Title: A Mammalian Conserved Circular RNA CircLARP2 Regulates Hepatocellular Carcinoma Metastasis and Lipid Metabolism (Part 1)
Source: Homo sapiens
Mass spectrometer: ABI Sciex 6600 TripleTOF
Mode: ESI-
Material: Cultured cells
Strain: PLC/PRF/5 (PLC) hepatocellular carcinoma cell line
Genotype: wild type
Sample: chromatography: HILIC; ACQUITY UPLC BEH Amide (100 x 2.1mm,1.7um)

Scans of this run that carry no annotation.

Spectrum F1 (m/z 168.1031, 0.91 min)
61.985	67
63.993	33
78.915	100
82.959	33
132.863	33

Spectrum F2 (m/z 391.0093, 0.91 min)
59.016	6
79.955	4
80.919	6
93.035	7
273.087	6
289.086	6
353.045	100
354.041	6

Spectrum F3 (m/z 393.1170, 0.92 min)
59.014	12
59.020	8
60.975	8
129.054	8
129.065	8
165.898	8
198.062	12
241.074	100
251.096	8
375.038	16

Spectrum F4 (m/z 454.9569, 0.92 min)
78.920	4
80.914	4
129.054	4
241.081	7
351.034	4
353.045	100
354.031	4
354.055	11
371.059	9
375.032	17

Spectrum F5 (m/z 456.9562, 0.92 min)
100.937	4
146.967	4
163.897	4
353.006	4
353.051	100
354.055	6
355.057	10
372.064	4
375.032	11

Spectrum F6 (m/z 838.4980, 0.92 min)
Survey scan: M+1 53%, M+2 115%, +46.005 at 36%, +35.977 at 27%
78.922	17
80.916	17
253.216	6
255.230	17
281.253	17
353.051	51
742.526	29
742.564	29
744.557	100
745.569	17

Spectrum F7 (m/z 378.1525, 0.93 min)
61.991	100
78.918	20
80.915	40
124.008	20
220.141	40
221.151	100
236.102	60
275.171	60
293.176	40
375.035	60

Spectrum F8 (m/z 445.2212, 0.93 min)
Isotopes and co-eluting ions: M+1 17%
59.014	7
71.015	7
78.920	9
129.056	53
151.038	7
220.143	38
221.157	79
236.104	100
275.157	12
293.176	26

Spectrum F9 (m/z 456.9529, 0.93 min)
59.013	4
129.054	6
220.149	6
221.155	11
236.104	8
353.051	100
354.057	6
355.052	14
372.053	6
375.024	20

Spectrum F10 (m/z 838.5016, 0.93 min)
78.917	8
80.914	6
281.248	8
285.129	8
742.537	17
744.557	100
745.554	11
745.577	8
764.534	6

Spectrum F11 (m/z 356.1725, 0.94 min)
61.990	100
74.027	8
78.919	8
93.037	16
94.040	8
221.163	16
236.104	16
283.267	16
286.057	16
351.023	24

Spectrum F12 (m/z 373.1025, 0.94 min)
59.013	9
78.918	100
93.029	4
94.037	4
129.056	4
157.997	4
158.982	9
158.989	9
221.149	4
351.036	9
